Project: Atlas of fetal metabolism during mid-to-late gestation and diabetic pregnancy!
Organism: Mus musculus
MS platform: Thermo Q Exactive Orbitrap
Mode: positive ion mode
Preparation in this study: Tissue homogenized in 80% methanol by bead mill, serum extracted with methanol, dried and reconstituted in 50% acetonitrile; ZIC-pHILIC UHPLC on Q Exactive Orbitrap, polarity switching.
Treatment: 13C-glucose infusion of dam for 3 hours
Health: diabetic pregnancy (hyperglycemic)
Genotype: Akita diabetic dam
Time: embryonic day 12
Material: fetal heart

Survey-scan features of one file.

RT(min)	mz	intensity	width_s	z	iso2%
17.20	156.9456	2.6e4	77	-	-
17.20	153.9579	1.8e4	78	-	-
17.20	222.9172	1.7e4	77	-	-
17.20	234.9230	9.2e3	36	-	-
17.20	211.9573	8.7e3	29	-	-
17.20	266.9071	8.0e3	64	-	-
17.20	235.9570	7.2e3	51	-	-
17.20	394.8455	6.7e3	14	-	-
17.20	218.1031	6.5e3	46	-	-
17.20	196.9382	6.5e3	32	-	-
17.20	212.9410	6.1e3	33	-	-
17.20	242.8784	5.9e3	29	-	-
17.20	312.0256	5.7e3	25	-	-
17.20	260.8823	4.9e3	18	-	-
17.20	356.0155	4.9e3	18	-	-
17.25	178.9032	4.5e4	43	-	-
17.25	209.0691	3.5e4	65	-	-
17.25	202.9181	3.3e4	36	1	24
17.25	284.8673	2.6e4	43	-	-
17.25	180.9042	2.2e4	36	-	-
17.25	136.9464	2.1e4	36	-	-
17.25	158.9222	2.0e4	40	-	-
17.25	242.9105	1.9e4	40	-	-
17.25	219.9297	1.7e4	51	-	-
17.25	289.9340	1.1e4	54	-	-
17.25	142.0267	1.0e4	51	-	-
17.25	356.8896	8.2e3	62	-	-
17.25	152.9239	7.6e3	44	-	-
17.25	278.9122	6.5e3	36	-	-
17.25	202.8862	6.5e3	25	-	-
17.25	374.8541	6.1e3	33	-	-
17.25	170.9705	6.0e3	18	-	-
17.25	290.9182	5.7e3	47	-	-
17.25	300.8945	5.3e3	22	-	-
17.31	218.8958	5.6e4	47	-	-
17.31	378.8736	1.0e4	148	-	-
17.31	186.9481	7.4e3	25	-	-
17.31	312.9000	7.2e3	130	-	-
17.31	220.8972	5.9e3	33	-	-
17.31	147.1130	4.2e3	36	-	-
